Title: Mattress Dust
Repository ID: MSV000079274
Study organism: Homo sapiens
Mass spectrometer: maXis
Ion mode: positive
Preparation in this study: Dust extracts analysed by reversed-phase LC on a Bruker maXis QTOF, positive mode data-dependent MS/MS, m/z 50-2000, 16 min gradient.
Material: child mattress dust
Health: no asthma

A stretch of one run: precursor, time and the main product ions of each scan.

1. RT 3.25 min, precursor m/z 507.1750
#|Ion m/z|rel_int
1|145.017|16
2|163.026|15
3|273.065|100
4|274.069|10
5|275.067|5
6|276.062|3
7|291.075|48
8|292.080|7

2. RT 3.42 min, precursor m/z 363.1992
#|Ion m/z|rel_int
1|362.241|13
2|363.199|100

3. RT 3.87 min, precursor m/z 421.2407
#|Ion m/z|rel_int
1|419.218|6
2|421.241|100

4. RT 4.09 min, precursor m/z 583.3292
#|Ion m/z|rel_int
1|583.330|100

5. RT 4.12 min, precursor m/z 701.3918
#|Ion m/z|rel_int
1|701.394|100

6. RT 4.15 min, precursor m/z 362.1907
#|Ion m/z|rel_int
1|361.220|100
2|362.223|26

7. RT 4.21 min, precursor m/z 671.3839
#|Ion m/z|rel_int
1|669.375|5
2|671.382|100

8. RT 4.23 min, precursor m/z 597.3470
#|Ion m/z|rel_int
1|595.324|2
2|597.346|100

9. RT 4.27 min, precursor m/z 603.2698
#|Ion m/z|rel_int
1|209.049|3
2|227.059|41
3|228.062|6
4|245.070|52
5|246.073|5
6|247.072|2
7|249.067|2
8|263.081|37
9|264.086|5
10|415.164|100
11|416.167|16
12|417.167|6
13|433.174|5

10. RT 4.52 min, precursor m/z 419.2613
#|Ion m/z|rel_int
1|162.990|7
2|164.991|5
3|289.039|9
4|291.036|12
5|293.036|5
6|417.202|8
7|419.261|100

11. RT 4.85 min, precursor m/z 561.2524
#|Ion m/z|rel_int
1|558.228|4
2|561.252|100

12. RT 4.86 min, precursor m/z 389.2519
#|Ion m/z|rel_int
1|387.236|10
2|389.251|100

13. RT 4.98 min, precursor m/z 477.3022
#|Ion m/z|rel_int
1|475.258|25
2|477.303|100

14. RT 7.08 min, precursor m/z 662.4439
#|Ion m/z|rel_int
1|227.217|3
2|662.444|100

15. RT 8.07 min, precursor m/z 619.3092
#|Ion m/z|rel_int
1|499.364|6
2|619.309|100

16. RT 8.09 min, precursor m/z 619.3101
#|Ion m/z|rel_int
1|499.362|11
2|500.353|4
3|619.310|100

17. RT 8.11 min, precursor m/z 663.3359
#|Ion m/z|rel_int
1|543.395|5
2|663.336|100

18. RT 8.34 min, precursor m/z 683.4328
#|Ion m/z|rel_int
1|683.430|100

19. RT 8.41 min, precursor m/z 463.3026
#|Ion m/z|rel_int
1|186.083|5
2|201.077|5
3|337.154|6
4|415.180|15
5|451.201|7
6|463.302|100

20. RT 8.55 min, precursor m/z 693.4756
#|Ion m/z|rel_int
1|693.474|100

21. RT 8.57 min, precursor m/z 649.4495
#|Ion m/z|rel_int
1|649.449|100

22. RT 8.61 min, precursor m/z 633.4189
#|Ion m/z|rel_int
1|433.245|13
2|631.396|6
3|633.419|100

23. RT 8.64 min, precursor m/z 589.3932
#|Ion m/z|rel_int
1|389.217|21
2|390.209|5
3|589.391|100

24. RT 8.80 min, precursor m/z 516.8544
#|Ion m/z|rel_int
1|133.086|73
2|177.110|100
3|188.103|60
4|289.164|78

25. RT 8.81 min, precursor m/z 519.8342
#|Ion m/z|rel_int
1|133.087|21
2|144.080|15
3|162.989|15
4|166.091|12
5|282.277|12
6|517.375|28
7|519.833|100

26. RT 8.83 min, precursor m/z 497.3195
#|Ion m/z|rel_int
1|177.112|4
2|333.190|7
3|377.218|6
4|497.322|100

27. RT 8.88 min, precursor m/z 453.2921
#|Ion m/z|rel_int
1|144.078|22
2|453.292|100

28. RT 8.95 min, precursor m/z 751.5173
#|Ion m/z|rel_int
1|751.517|100

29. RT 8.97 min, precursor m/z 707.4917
#|Ion m/z|rel_int
1|707.391|2
2|707.492|100

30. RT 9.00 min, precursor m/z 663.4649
#|Ion m/z|rel_int
1|177.111|1
2|663.464|100

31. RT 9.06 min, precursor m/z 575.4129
#|Ion m/z|rel_int
1|575.314|1
2|575.413|100

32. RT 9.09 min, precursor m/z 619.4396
#|Ion m/z|rel_int
1|619.439|100

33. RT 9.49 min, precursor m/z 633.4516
#|Ion m/z|rel_int
1|633.454|100

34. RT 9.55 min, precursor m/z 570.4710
#|Ion m/z|rel_int
1|125.093|5
2|173.078|5
3|215.056|9
4|215.128|61
5|216.132|14
6|255.231|8
7|269.246|9
8|270.252|6
9|311.294|100
10|312.296|27
11|345.186|8
12|368.352|8
13|570.471|24

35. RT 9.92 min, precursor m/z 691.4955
#|Ion m/z|rel_int
1|144.077|3
2|691.497|100

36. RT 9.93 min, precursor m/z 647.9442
#|Ion m/z|rel_int
1|133.086|100
2|177.112|45

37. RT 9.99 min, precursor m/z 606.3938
#|Ion m/z|rel_int
1|133.080|4
2|144.076|3
3|166.090|5
4|177.115|4
5|421.234|3
6|603.442|100
7|604.446|88
8|606.392|35

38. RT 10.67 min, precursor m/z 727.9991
#|Ion m/z|rel_int
1|102.066|44
2|133.083|67
3|144.078|56
4|166.086|60
5|177.111|100
6|210.118|31
7|232.131|54
8|333.194|43
9|377.217|41

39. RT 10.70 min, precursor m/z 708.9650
#|Ion m/z|rel_int
1|144.075|7
2|166.090|6
3|177.118|11
4|188.103|7
5|377.215|12
6|708.962|100

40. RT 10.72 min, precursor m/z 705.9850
#|Ion m/z|rel_int
1|117.091|28
2|131.065|25
3|133.084|100
4|144.078|54
5|166.093|39
6|177.112|71
7|188.103|48
8|210.110|25
9|377.218|53
10|421.239|31
11|455.337|25
12|499.364|24

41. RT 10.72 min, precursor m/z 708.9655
#|Ion m/z|rel_int
1|111.118|7
2|133.087|14
3|144.078|8
4|177.111|13
5|188.101|6
6|210.114|6
7|221.139|8
8|265.169|8
9|421.246|6
10|463.244|7
11|708.963|100

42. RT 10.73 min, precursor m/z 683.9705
#|Ion m/z|rel_int
1|133.086|100
2|135.105|21
3|144.076|37
4|166.088|40
5|177.114|39
6|188.103|33
7|210.114|20
8|221.135|50
9|232.126|21
10|377.219|27

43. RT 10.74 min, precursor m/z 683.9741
#|Ion m/z|rel_int
1|102.067|37
2|133.087|77
3|144.077|65
4|166.088|58
5|177.113|100
6|178.115|24
7|188.100|53
8|221.137|30
9|232.130|33
10|333.191|47
11|375.206|29
12|377.212|29
13|391.185|27
14|421.237|24
15|429.279|26
16|465.272|25
17|513.386|30

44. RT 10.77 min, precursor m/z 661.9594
#|Ion m/z|rel_int
1|133.086|87
2|144.074|31
3|155.099|25
4|166.090|42
5|177.111|100
6|188.104|27
7|210.113|24
8|221.140|34
9|265.170|29
10|375.193|23
11|377.215|54
12|657.374|22
13|659.445|25

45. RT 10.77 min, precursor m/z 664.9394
#|Ion m/z|rel_int
1|133.086|6
2|144.075|8
3|150.976|7
4|166.088|9
5|188.103|6
6|557.412|5
7|664.935|100

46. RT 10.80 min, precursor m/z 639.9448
#|Ion m/z|rel_int
1|133.085|100
2|144.076|91
3|177.113|79
4|188.100|46
5|210.116|56
6|232.131|45
7|377.207|72
8|421.236|49

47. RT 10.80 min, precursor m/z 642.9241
#|Ion m/z|rel_int
1|133.082|6
2|144.078|6
3|177.111|10
4|188.105|6
5|642.923|100

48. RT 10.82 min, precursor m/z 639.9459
#|Ion m/z|rel_int
1|133.085|69
2|144.078|36
3|166.091|22
4|177.111|100
5|188.100|37
6|221.137|28
7|333.186|36
8|377.215|27
9|421.243|38

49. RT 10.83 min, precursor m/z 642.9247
#|Ion m/z|rel_int
1|133.085|11
2|166.093|10
3|221.133|7
4|289.166|6
5|569.303|5
6|642.925|100

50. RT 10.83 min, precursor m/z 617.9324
#|Ion m/z|rel_int
1|133.086|86
2|144.076|53
3|166.089|48
4|177.111|100
5|188.104|44
6|221.135|31
7|289.166|32
8|333.189|33
9|377.214|31
10|421.227|44
11|613.344|36
12|615.441|99

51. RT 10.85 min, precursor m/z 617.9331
#|Ion m/z|rel_int
1|133.085|100
2|144.076|72
3|166.090|49
4|175.096|64
5|177.110|88
6|188.102|40
7|221.134|38
8|232.135|32
9|333.187|29
10|377.215|32
11|419.233|44
12|421.236|38
13|422.244|25
14|463.244|46
15|471.337|28
16|551.293|26
17|615.441|80

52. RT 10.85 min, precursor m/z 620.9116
#|Ion m/z|rel_int
1|133.084|6
2|144.076|6
3|177.111|6
4|188.104|6
5|620.911|100

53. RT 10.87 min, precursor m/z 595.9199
#|Ion m/z|rel_int
1|102.067|39
2|133.086|100
3|144.077|75
4|166.089|43
5|177.112|59
6|188.106|79
7|221.137|89
8|289.169|51
9|333.188|86
10|371.238|41
11|377.202|43
